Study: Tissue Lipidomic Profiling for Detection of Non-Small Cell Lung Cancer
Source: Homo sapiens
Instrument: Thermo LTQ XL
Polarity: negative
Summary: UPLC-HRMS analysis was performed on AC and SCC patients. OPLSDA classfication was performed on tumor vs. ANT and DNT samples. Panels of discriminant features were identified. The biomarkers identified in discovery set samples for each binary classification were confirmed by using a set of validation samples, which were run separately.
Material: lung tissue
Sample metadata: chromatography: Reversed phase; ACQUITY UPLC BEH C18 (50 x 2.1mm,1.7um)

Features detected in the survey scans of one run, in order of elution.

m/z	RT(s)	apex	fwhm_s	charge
214.1444	32	4.9e5	11	-
252.0732	32	4.8e5	13	-
196.0221	32	4.4e5	14	-
183.0655	32	4.4e5	9	-
162.9560	32	4.4e5	9	-
390.8811	32	4.3e5	10	-
350.9458	32	4.1e5	8	-
369.1559	32	4.1e5	11	-
189.9884	32	3.9e5	12	-
130.0497	32	3.8e5	12	-
213.0488	32	3.6e5	9	-
118.9295	32	3.6e5	9	-
217.0116	32	3.5e5	8	-
475.1961	32	3.3e5	8	-
196.9463	32	3.2e5	9	-
144.0444	32	2.9e5	9	-
297.0702	32	2.7e5	16	-
261.1345	32	2.7e5	11	-
134.0460	32	2.6e5	8	-
125.0232	32	2.6e5	16	-
200.1650	32	2.6e5	9	-
248.0540	32	2.5e5	8	-
319.0958	32	2.4e5	8	-
429.1383	32	2.4e5	9	-
285.1332	32	2.3e5	10	-
467.1541	32	2.1e5	9	-
397.1491	32	2.0e5	8	-
332.9221	34	4.2e5	11	-
189.1126	34	3.8e5	9	-
280.0615	34	3.7e5	8	-
225.1129	34	3.6e5	13	-
199.0970	34	3.6e5	8	-
437.1985	34	3.6e5	8	-
329.1908	34	3.4e5	9	-
489.1358	34	3.3e5	5	-
117.0544	34	3.1e5	13	-
395.1327	34	3.0e5	6	-
297.1346	34	2.9e5	9	-
145.0972	34	2.8e5	18	-
129.0545	34	2.7e5	18	-
227.1286	34	2.7e5	14	-
369.2287	34	2.7e5	8	-
335.1272	34	2.5e5	6	-
172.0970	34	2.4e5	9	-
132.0113	34	2.2e5	14	-
317.1160	34	2.0e5	8	-
564.2586	34	1.9e5	8	-
283.1552	34	1.8e5	8	-
202.1078	34	1.6e5	14	-
169.0861	36	5.1e5	12	-
346.2156	36	4.7e5	6	-
362.2109	36	4.1e5	6	-
281.1394	36	3.8e5	8	-
163.1119	36	3.7e5	8	-
223.1336	36	3.6e5	8	-
374.2554	36	3.3e5	10	-
329.2339	36	3.2e5	8	-
221.9992	36	3.0e5	13	-
145.0859	36	2.9e5	10	-
137.0233	36	2.9e5	16	-
325.2025	36	2.9e5	8	-
209.1178	36	2.6e5	10	-
200.1286	36	2.4e5	8	-
442.2427	36	2.4e5	8	-
483.1836	36	2.4e5	10	-
195.1020	36	2.4e5	12	-
186.9287	36	2.3e5	12	-
366.2419	36	2.2e5	6	-
279.1240	36	2.1e5	6	-
260.9987	36	2.1e5	14	-
211.0971	36	1.9e5	6	-
283.1104	36	1.5e5	8	-
241.0918	38	4.3e5	12	-
193.0862	38	3.6e5	8	-
511.2149	38	3.4e5	8	-
515.0882	38	3.4e5	6	-
267.1141	38	3.3e5	8	-
351.2181	38	3.3e5	8	-
532.2685	38	2.9e5	10	-
430.2827	38	2.8e5	12	-
171.1017	38	2.6e5	10	-
679.0927	38	2.3e5	6	-
185.1175	38	2.2e5	11	-
525.2320	38	2.1e5	6	-
152.0343	38	2.1e5	8	-
253.1446	38	1.8e5	8	-
367.2133	38	1.8e5	8	-
269.1396	38	1.7e5	12	-
164.9466	38	1.7e5	13	-
356.2445	38	1.2e5	8	-
350.2470	39	4.2e5	6	-
239.1286	39	3.5e5	10	-
211.1335	39	2.9e5	8	-
349.2026	39	2.8e5	10	-
282.0983	39	2.5e5	8	-
290.0372	39	1.9e5	16	-
358.2604	39	1.8e5	13	-
162.0551	39	1.8e5	11	-
221.1542	39	1.5e5	8	-
263.1653	39	1.5e5	8	-
241.1443	39	1.3e5	9	-
343.1681	39	1.2e5	11	-
333.1357	41	4.0e5	7	-
401.1229	41	3.2e5	6	-
726.1046	41	3.0e5	8	1
249.1493	41	2.6e5	7	-
267.1239	41	2.2e5	9	-
327.2180	41	2.1e5	10	-
187.1332	41	2.1e5	8	-
360.2760	41	2.1e5	11	-
365.1407	41	2.1e5	7	-
333.2074	41	2.0e5	13	-
323.2231	41	1.9e5	11	-
213.1491	41	1.7e5	8	-
155.8731	41	1.5e5	9	-
335.2230	43	4.0e5	12	-
313.2386	43	2.9e5	20	-
682.0554	43	2.3e5	6	-
516.2735	43	2.1e5	8	-
387.2871	43	1.2e5	8	-
158.9775	45	3.2e5	21	-
285.2071	45	2.7e5	11	-
256.1917	45	2.5e5	12	-
239.1650	45	1.9e5	6	-
118.0397	45	1.6e5	47	-
369.1207	45	1.5e5	18	-
169.0146	45	1.2e5	28	-
104.0240	45	1.1e5	30	-
337.2388	45	1.0e5	16	-
210.0777	45	9.8e4	20	-
212.0459	45	9.8e4	18	-
228.0639	46	5.2e5	25	-
295.2278	46	5.2e5	24	1
379.1563	46	5.1e5	7	-
293.2123	46	4.7e5	11	-
315.2543	46	2.8e5	7	-
343.2281	46	2.0e5	9	-
123.9007	46	1.6e5	47	-
143.0239	46	1.2e5	45	-
227.2013	46	9.8e4	7	-
220.0623	46	9.4e4	14	-
278.0395	46	9.1e4	17	-
226.9780	46	8.4e4	10	-
215.0568	46	7.5e4	14	-
198.0302	46	6.5e4	17	-
358.0590	46	6.5e4	5	-
134.8637	47	3.6e5	28	-
544.2683	47	3.0e5	9	1
317.2124	47	2.4e5	15	-
554.2894	47	2.0e5	7	-
283.1915	47	1.4e5	15	-
154.0400	47	1.2e5	45	-
236.0286	47	9.9e4	14	-
165.0396	47	9.4e4	14	-
201.0411	47	7.8e4	23	-
177.0298	47	6.4e4	7	-
208.0258	47	6.2e4	17	-
441.2530	48	4.3e5	7	-
595.2895	48	3.4e5	10	1
531.2731	48	3.0e5	9	-
520.2687	48	1.9e5	9	-
481.2574	48	1.3e5	9	-
337.1845	48	1.2e5	7	-
499.2665	48	1.1e5	5	-
177.8591	48	1.1e5	14	-
178.8580	48	9.5e4	16	-
196.9836	48	8.8e4	26	-
174.8600	48	7.3e4	9	-
260.0255	48	6.1e4	9	-
168.8353	49	4.9e5	14	-
172.8293	49	3.0e5	14	-
485.2801	49	3.0e5	14	-
393.1718	49	2.5e5	8	-
512.2996	49	2.2e5	9	-
612.3313	49	1.9e5	8	-
241.1806	49	1.9e5	9	-
378.0895	49	1.9e5	19	-
174.8281	49	1.5e5	10	-
529.3058	49	1.4e5	6	-
481.3537	49	1.1e5	20	-
542.2892	49	1.1e5	9	-
203.0361	49	1.1e5	14	-
253.2171	49	9.6e4	8	-
255.1964	49	9.5e4	8	-
345.2438	49	8.3e4	10	-
183.0109	49	7.5e4	12	-
150.0298	49	6.8e4	20	-
250.1447	51	5.2e5	8	-
277.1445	51	3.2e5	9	-
136.8620	51	2.7e5	19	-
286.1847	51	1.9e5	10	-
267.1967	51	1.2e5	14	-
279.2328	51	1.2e5	10	-
386.2373	51	1.1e5	8	-
174.0300	51	9.3e4	26	-
662.3320	51	9.1e4	13	-
212.8488	51	9.1e4	16	-
292.0552	51	8.3e4	14	-
216.0127	51	8.3e4	19	-
466.1240	51	7.2e4	9	-
